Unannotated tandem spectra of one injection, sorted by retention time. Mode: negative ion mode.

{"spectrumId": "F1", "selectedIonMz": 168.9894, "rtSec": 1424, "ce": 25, "Mz": [58.0576, 123.9929, 150.9371, 150.9454, 150.9535, 150.9614, 159.9022, 168.9893], "RelativeIntensity": [2.6, 3.2, 5.8, 3.3, 2.8, 3.0, 2.7, 100.0]}

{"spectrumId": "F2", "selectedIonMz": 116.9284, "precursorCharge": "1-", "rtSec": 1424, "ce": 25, "Mz": [73.0291, 99.9255, 116.9282], "RelativeIntensity": [8.5, 51.0, 100.0]}

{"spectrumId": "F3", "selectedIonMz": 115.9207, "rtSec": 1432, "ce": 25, "Mz": [97.9312, 99.9255, 115.9204], "RelativeIntensity": [14.2, 50.6, 100.0]}

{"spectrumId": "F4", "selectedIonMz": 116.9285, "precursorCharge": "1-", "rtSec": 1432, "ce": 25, "Mz": [73.0291, 99.9255, 116.9282], "RelativeIntensity": [8.6, 51.5, 100.0]}

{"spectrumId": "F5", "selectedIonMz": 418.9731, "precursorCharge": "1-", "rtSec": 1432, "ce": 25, "Mz": [168.9892, 202.0788, 202.1010, 202.1075, 218.9862], "RelativeIntensity": [9.6, 100.0, 9.7, 4.2, 11.2]}

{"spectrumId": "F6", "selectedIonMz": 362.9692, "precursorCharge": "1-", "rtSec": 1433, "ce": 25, "Mz": [118.9924, 168.9893, 201.0706, 202.0385, 202.0788, 202.1011, 202.1075, 202.1135, 202.8879, 318.9797, 319.0014, 319.9830], "RelativeIntensity": [18.2, 56.6, 2.7, 3.1, 100.0, 10.9, 5.6, 4.3, 2.3, 70.7, 2.4, 3.4]}

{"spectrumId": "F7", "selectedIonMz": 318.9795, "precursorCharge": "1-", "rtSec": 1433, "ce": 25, "Mz": [118.9923, 168.9893, 169.9930, 202.0788, 202.1010, 202.1080, 318.9798], "RelativeIntensity": [40.6, 100.0, 2.1, 58.1, 6.1, 3.1, 77.0]}

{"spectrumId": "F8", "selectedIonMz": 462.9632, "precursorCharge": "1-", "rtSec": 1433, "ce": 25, "Mz": [118.9923, 168.9893, 202.0392, 202.0426, 202.0502, 202.0788, 202.1013, 202.1074, 202.1135, 202.8861, 218.9862, 268.9833, 418.9732], "RelativeIntensity": [2.2, 25.7, 2.6, 2.9, 7.0, 100.0, 8.7, 4.1, 3.4, 3.3, 24.4, 4.3, 30.7]}

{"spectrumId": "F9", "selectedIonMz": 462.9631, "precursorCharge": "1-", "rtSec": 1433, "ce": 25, "Mz": [168.9893, 202.0384, 202.0500, 202.0788, 202.1012, 202.1074, 202.1135, 202.8882, 218.9863, 268.9836, 418.9743, 419.9767], "RelativeIntensity": [13.0, 3.0, 8.2, 100.0, 10.3, 4.0, 2.9, 3.9, 10.2, 2.2, 10.7, 2.9]}

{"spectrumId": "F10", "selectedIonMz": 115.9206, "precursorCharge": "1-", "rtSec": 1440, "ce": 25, "Mz": [57.0145, 84.1174, 88.0350, 97.9311, 99.9255, 113.0521, 115.9204], "RelativeIntensity": [6.0, 5.4, 5.5, 14.0, 47.8, 5.8, 100.0]}

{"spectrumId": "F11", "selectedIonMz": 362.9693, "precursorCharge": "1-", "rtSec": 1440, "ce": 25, "Mz": [118.9923, 168.9893, 169.9934, 202.0788, 202.1011, 202.1077, 202.8878, 318.9797, 319.9826], "RelativeIntensity": [15.7, 59.4, 2.1, 100.0, 9.9, 7.0, 2.6, 53.7, 2.8]}

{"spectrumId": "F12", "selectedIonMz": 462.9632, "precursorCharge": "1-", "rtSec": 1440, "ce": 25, "Mz": [118.9923, 168.9893, 202.0436, 202.0788, 202.1012, 202.1074, 202.8865, 218.9862, 268.9833, 418.9740], "RelativeIntensity": [2.2, 23.0, 6.1, 100.0, 9.8, 5.4, 2.6, 18.9, 4.5, 25.7]}

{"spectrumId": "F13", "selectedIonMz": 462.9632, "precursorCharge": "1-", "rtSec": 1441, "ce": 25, "Mz": [168.9893, 202.0434, 202.0501, 202.0788, 202.1010, 202.1075, 218.9862, 418.9740, 419.9768], "RelativeIntensity": [11.0, 4.6, 7.1, 100.0, 9.7, 4.0, 10.5, 9.7, 2.6]}

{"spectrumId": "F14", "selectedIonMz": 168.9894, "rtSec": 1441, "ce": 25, "Mz": [58.1137, 61.7228, 70.7739, 85.9036, 96.3183, 109.0924, 117.6071, 122.4414, 131.7264, 164.2293, 168.9894], "RelativeIntensity": [2.3, 2.5, 2.7, 2.5, 2.8, 2.7, 2.5, 2.3, 2.5, 2.6, 100.0]}

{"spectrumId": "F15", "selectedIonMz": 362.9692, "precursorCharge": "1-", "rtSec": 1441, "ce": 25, "Mz": [118.9923, 168.9893, 169.9928, 202.0788, 202.1013, 202.1074, 202.1138, 202.8868, 318.9797, 319.9835], "RelativeIntensity": [12.3, 46.9, 2.3, 100.0, 12.5, 5.5, 2.3, 2.6, 35.0, 3.8]}

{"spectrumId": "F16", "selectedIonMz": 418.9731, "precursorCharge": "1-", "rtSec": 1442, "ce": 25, "Mz": [168.9893, 202.0389, 202.0430, 202.0788, 202.1013, 202.1077, 202.1126, 218.9863, 268.9836, 418.9740], "RelativeIntensity": [12.7, 2.4, 3.0, 100.0, 9.0, 5.5, 2.2, 12.2, 3.2, 14.4]}

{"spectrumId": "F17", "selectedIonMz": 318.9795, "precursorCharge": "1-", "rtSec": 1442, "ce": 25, "Mz": [118.9923, 168.9893, 169.9928, 202.0386, 202.0788, 202.1012, 202.1074, 318.9798], "RelativeIntensity": [38.1, 100.0, 2.0, 2.2, 54.2, 6.3, 3.2, 95.8]}

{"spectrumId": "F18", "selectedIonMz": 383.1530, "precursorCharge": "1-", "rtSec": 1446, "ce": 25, "Mz": [96.9597, 202.0502, 202.0788, 202.1011, 202.1077, 202.1136, 383.1536], "RelativeIntensity": [19.8, 9.8, 100.0, 10.2, 2.8, 3.7, 23.3]}

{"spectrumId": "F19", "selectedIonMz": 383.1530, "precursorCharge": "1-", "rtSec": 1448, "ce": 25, "Mz": [96.9598, 150.9357, 201.0715, 202.0788, 202.1010, 202.1075, 202.1137, 202.8876, 383.1535], "RelativeIntensity": [13.1, 2.2, 2.2, 100.0, 10.3, 4.6, 3.4, 3.1, 48.0]}

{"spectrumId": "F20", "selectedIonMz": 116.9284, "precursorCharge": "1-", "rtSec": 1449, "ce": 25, "Mz": [73.0291, 99.9255, 100.9256, 105.9704, 107.0319, 116.9282], "RelativeIntensity": [8.8, 48.1, 8.9, 1.2, 1.1, 100.0]}

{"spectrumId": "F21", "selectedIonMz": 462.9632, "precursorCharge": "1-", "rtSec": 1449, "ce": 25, "Mz": [168.9893, 202.0788, 202.1012, 202.1078, 202.8869, 218.9863, 268.9831, 418.9748], "RelativeIntensity": [20.5, 100.0, 10.1, 6.1, 2.7, 20.8, 4.6, 4.5]}

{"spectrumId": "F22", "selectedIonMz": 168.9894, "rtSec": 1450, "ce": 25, "Mz": [85.9344, 96.8676, 106.0229, 168.9893], "RelativeIntensity": [2.3, 2.1, 2.3, 100.0]}

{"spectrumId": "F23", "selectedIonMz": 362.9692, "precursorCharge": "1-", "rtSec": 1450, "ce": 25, "Mz": [118.9923, 168.9893, 201.0707, 202.0434, 202.0788, 202.1010, 202.1079, 202.1199, 318.9798, 319.9834], "RelativeIntensity": [19.9, 56.8, 2.2, 4.2, 100.0, 11.5, 5.4, 2.2, 51.5, 3.2]}

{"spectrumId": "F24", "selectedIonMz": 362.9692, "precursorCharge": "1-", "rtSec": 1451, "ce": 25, "Mz": [118.9924, 168.9893, 202.0436, 202.0788, 202.1011, 202.1075, 202.1196, 202.8878, 318.9797, 319.9828], "RelativeIntensity": [15.1, 42.3, 5.0, 100.0, 11.1, 6.3, 2.2, 2.1, 38.1, 3.7]}

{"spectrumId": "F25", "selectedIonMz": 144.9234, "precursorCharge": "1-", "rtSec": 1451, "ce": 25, "Mz": [83.0499, 100.9333, 101.0606, 120.9343], "RelativeIntensity": [10.9, 100.0, 16.0, 7.2]}

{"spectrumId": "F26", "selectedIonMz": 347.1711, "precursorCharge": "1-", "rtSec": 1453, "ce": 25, "Mz": [202.0499, 202.0788, 202.1011, 202.1147], "RelativeIntensity": [8.8, 100.0, 9.7, 3.5]}

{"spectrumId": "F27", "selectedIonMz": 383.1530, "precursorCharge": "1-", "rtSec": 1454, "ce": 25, "Mz": [96.9598, 202.0432, 202.0788, 202.1008, 202.1077, 202.8868, 383.1534], "RelativeIntensity": [23.3, 3.9, 100.0, 10.1, 6.4, 2.7, 79.0]}

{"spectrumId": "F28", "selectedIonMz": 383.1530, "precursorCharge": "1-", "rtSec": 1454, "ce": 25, "Mz": [96.9598, 202.0788, 202.1012, 202.1074, 202.8891, 383.1535], "RelativeIntensity": [19.9, 100.0, 12.5, 5.8, 2.7, 58.2]}

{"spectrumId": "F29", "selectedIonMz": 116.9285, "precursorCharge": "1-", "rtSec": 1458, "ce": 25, "Mz": [73.0291, 99.9255, 116.9282], "RelativeIntensity": [7.0, 48.1, 100.0]}

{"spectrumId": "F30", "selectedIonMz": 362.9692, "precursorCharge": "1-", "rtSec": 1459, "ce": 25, "Mz": [118.9924, 168.9894, 201.0707, 202.0788, 202.1013, 202.1138, 202.8865, 318.9795, 319.9824], "RelativeIntensity": [13.6, 40.5, 2.1, 100.0, 10.7, 3.2, 2.9, 31.8, 2.8]}

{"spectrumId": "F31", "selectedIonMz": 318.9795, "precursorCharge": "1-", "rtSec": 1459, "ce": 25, "Mz": [118.9923, 168.9893, 169.9926, 202.0788, 202.1011, 202.1074, 202.1138, 202.8891, 318.9798], "RelativeIntensity": [47.0, 100.0, 4.1, 99.7, 10.6, 4.9, 3.4, 2.2, 69.8]}

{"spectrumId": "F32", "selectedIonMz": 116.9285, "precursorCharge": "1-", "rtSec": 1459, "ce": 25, "Mz": [57.9464, 71.0497, 73.0291, 73.9728, 99.9255, 100.9256, 116.9282], "RelativeIntensity": [1.4, 1.6, 10.6, 1.3, 55.5, 12.5, 100.0]}

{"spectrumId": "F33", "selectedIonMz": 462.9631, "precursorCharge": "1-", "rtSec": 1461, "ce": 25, "Mz": [168.9893, 202.0501, 202.0788, 202.1012, 202.1075, 202.1140, 218.9862, 268.9834, 418.9738], "RelativeIntensity": [23.1, 8.9, 100.0, 11.4, 2.9, 4.2, 24.5, 4.7, 5.0]}

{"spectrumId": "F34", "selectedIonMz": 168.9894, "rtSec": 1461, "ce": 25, "Mz": [68.9708, 75.9521, 150.9345, 150.9408, 168.9893], "RelativeIntensity": [3.2, 3.0, 5.5, 4.1, 100.0]}

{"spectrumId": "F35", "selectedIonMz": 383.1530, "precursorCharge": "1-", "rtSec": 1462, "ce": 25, "Mz": [96.9599, 202.0788, 202.1012, 202.1138, 202.8867, 383.1530], "RelativeIntensity": [25.3, 100.0, 9.8, 3.6, 2.5, 39.0]}

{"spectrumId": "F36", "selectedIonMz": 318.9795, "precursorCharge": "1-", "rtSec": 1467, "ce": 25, "Mz": [118.9923, 168.9893, 169.9926, 202.0788, 202.1010, 202.1074, 202.1137, 202.8868, 318.9798], "RelativeIntensity": [39.2, 100.0, 4.9, 95.6, 10.7, 4.2, 3.8, 2.9, 69.9]}

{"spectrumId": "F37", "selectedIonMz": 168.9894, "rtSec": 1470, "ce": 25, "Mz": [52.1428, 52.5688, 57.4453, 59.6114, 65.2010, 69.8326, 104.6392, 148.4937, 168.9893], "RelativeIntensity": [3.4, 3.4, 3.3, 4.0, 3.3, 3.2, 3.3, 3.2, 100.0]}

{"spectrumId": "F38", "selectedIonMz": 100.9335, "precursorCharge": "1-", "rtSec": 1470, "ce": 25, "Mz": [53.0580, 64.9612, 83.9305, 100.9333], "RelativeIntensity": [7.6, 8.3, 10.6, 100.0]}

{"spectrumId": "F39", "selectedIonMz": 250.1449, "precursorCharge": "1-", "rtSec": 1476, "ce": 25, "Mz": [202.0788, 202.0960, 202.1007, 202.1076, 202.1137, 202.8878, 250.1451], "RelativeIntensity": [100.0, 12.9, 9.0, 4.5, 4.5, 2.7, 50.2]}

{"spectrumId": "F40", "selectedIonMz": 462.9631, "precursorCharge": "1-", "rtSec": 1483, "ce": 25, "Mz": [168.9894, 202.0428, 202.0788, 202.1012, 202.1074, 202.1134, 218.9862, 268.9839, 418.9742, 419.9774], "RelativeIntensity": [8.2, 3.4, 100.0, 9.1, 4.8, 3.2, 8.6, 2.5, 10.4, 3.2]}

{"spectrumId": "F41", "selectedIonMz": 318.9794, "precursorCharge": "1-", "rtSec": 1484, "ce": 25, "Mz": [118.9923, 168.9893, 202.0788, 202.1010, 202.1076, 202.1136, 318.9797], "RelativeIntensity": [37.5, 100.0, 57.5, 5.2, 3.3, 2.3, 81.1]}

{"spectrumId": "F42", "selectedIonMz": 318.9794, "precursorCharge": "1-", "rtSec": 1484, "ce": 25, "Mz": [118.9923, 150.9397, 168.9893, 169.9928, 202.0788, 202.1009, 202.1077, 202.8865, 318.9798], "RelativeIntensity": [34.8, 2.2, 94.2, 5.9, 100.0, 10.6, 6.6, 3.0, 66.7]}

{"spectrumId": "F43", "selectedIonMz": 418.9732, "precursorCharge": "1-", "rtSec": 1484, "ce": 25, "Mz": [168.9894, 202.0788, 202.1014, 202.8881, 218.9861, 268.9834, 418.9742], "RelativeIntensity": [12.9, 100.0, 9.3, 3.7, 10.8, 2.6, 11.9]}

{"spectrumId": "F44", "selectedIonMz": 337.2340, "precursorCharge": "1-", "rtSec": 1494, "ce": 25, "Mz": [202.0437, 202.0788, 202.1011, 202.1075, 202.1197, 202.8871], "RelativeIntensity": [5.8, 100.0, 10.0, 4.3, 2.4, 2.7]}

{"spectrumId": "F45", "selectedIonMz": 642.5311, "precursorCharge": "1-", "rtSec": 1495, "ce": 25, "Mz": [116.0351, 202.0788, 202.0961, 202.1004, 202.1075, 202.1195, 342.2649, 343.2686], "RelativeIntensity": [8.9, 100.0, 14.1, 9.7, 6.1, 2.1, 48.3, 4.7]}

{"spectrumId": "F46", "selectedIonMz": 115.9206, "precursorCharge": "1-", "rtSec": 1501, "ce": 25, "Mz": [97.9312, 99.9255, 115.9204], "RelativeIntensity": [6.1, 56.2, 100.0]}

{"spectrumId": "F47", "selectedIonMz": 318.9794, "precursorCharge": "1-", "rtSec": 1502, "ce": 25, "Mz": [118.9923, 168.9893, 169.9927, 202.0788, 202.1013, 202.1138, 318.9797], "RelativeIntensity": [39.2, 100.0, 7.4, 85.9, 10.8, 3.6, 62.9]}

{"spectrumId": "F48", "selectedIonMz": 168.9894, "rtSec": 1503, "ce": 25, "Mz": [67.5014, 69.7943, 70.1691, 80.5222, 86.3121, 86.5096, 110.1544, 132.5509, 165.2018, 168.9893], "RelativeIntensity": [3.5, 3.6, 3.6, 3.7, 3.9, 3.5, 3.4, 3.9, 4.0, 100.0]}

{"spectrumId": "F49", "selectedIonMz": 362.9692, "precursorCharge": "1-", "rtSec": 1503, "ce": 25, "Mz": [118.9923, 168.9893, 202.0434, 202.0788, 202.1010, 202.1078, 202.1201, 318.9798, 319.9828], "RelativeIntensity": [23.2, 71.7, 6.3, 100.0, 10.1, 7.4, 2.1, 54.6, 3.3]}

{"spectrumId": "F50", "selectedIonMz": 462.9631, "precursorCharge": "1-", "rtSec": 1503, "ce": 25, "Mz": [168.9893, 202.0436, 202.0788, 202.1009, 202.1077, 202.1199, 202.8884, 218.9862, 268.9833, 418.9740], "RelativeIntensity": [22.1, 6.4, 100.0, 9.4, 4.1, 2.3, 3.5, 19.9, 4.5, 24.9]}

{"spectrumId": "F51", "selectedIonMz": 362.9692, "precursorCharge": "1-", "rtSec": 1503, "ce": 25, "Mz": [118.9923, 168.9893, 202.0321, 202.0436, 202.0788, 202.1006, 202.1079, 202.1199, 202.8892, 318.9797, 319.9831], "RelativeIntensity": [10.2, 34.1, 2.4, 6.3, 100.0, 8.6, 5.4, 2.6, 3.5, 42.6, 4.0]}

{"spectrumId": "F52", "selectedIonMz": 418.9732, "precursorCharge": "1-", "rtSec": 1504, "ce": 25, "Mz": [168.9893, 202.0443, 202.0788, 202.1012, 202.1074, 218.9862, 268.9831, 418.9741], "RelativeIntensity": [10.6, 4.2, 100.0, 8.9, 4.6, 10.1, 2.3, 19.1]}

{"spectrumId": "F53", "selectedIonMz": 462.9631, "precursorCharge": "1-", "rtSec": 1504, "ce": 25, "Mz": [168.9894, 202.0445, 202.0500, 202.0788, 202.1010, 202.8890, 218.9862, 268.9831, 418.9742, 419.9785], "RelativeIntensity": [10.2, 4.7, 8.2, 100.0, 9.7, 2.8, 9.8, 2.4, 9.9, 2.6]}

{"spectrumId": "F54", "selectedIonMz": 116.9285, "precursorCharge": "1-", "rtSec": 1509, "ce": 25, "Mz": [73.0290, 99.9254, 116.9282], "RelativeIntensity": [6.9, 53.0, 100.0]}

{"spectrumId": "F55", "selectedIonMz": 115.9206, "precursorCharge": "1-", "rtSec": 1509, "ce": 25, "Mz": [60.9944, 97.9310, 99.9255, 115.9204], "RelativeIntensity": [4.5, 11.9, 51.0, 100.0]}

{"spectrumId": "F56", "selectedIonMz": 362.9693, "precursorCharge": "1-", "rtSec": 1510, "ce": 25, "Mz": [118.9923, 168.9893, 169.9927, 202.0385, 202.0428, 202.0788, 202.1012, 202.1074, 202.1135, 318.9798, 319.9835], "RelativeIntensity": [18.3, 60.5, 2.0, 3.7, 2.6, 100.0, 11.5, 5.4, 3.7, 45.8, 3.4]}

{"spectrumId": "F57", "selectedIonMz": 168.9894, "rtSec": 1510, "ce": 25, "Mz": [63.9772, 124.0436, 150.9363, 168.9893], "RelativeIntensity": [3.1, 2.8, 5.2, 100.0]}

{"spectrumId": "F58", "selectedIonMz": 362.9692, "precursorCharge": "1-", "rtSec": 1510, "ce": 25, "Mz": [118.9924, 168.9894, 202.0788, 202.1013, 202.1078, 202.1126, 202.8877, 318.9796, 319.9831], "RelativeIntensity": [15.3, 45.3, 100.0, 9.9, 4.4, 2.2, 3.6, 39.3, 3.6]}

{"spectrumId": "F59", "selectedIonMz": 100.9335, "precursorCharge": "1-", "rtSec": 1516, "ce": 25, "Mz": [83.9304, 85.0166, 100.9333], "RelativeIntensity": [9.8, 5.7, 100.0]}

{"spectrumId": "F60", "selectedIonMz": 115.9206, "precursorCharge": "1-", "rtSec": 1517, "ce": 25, "Mz": [52.1240, 78.5835, 78.8504, 82.7386, 95.3945, 99.9255, 115.9204], "RelativeIntensity": [5.2, 5.4, 4.9, 5.3, 5.5, 57.0, 100.0]}

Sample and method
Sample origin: Homo sapiens
Mass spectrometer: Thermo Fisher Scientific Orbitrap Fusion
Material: infant stool
Clinical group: maternal vitamin D sufficient (25-D >45 ng/mL)
Extract: methanol
Sample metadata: sample source: Infant Stool MS Ionization; vitamin d status: High; chromatography: Reversed phase; Phenomenex Luna C18 (100 mm x 1 mm, 3-micron, 100 angstrom Pore)
Project: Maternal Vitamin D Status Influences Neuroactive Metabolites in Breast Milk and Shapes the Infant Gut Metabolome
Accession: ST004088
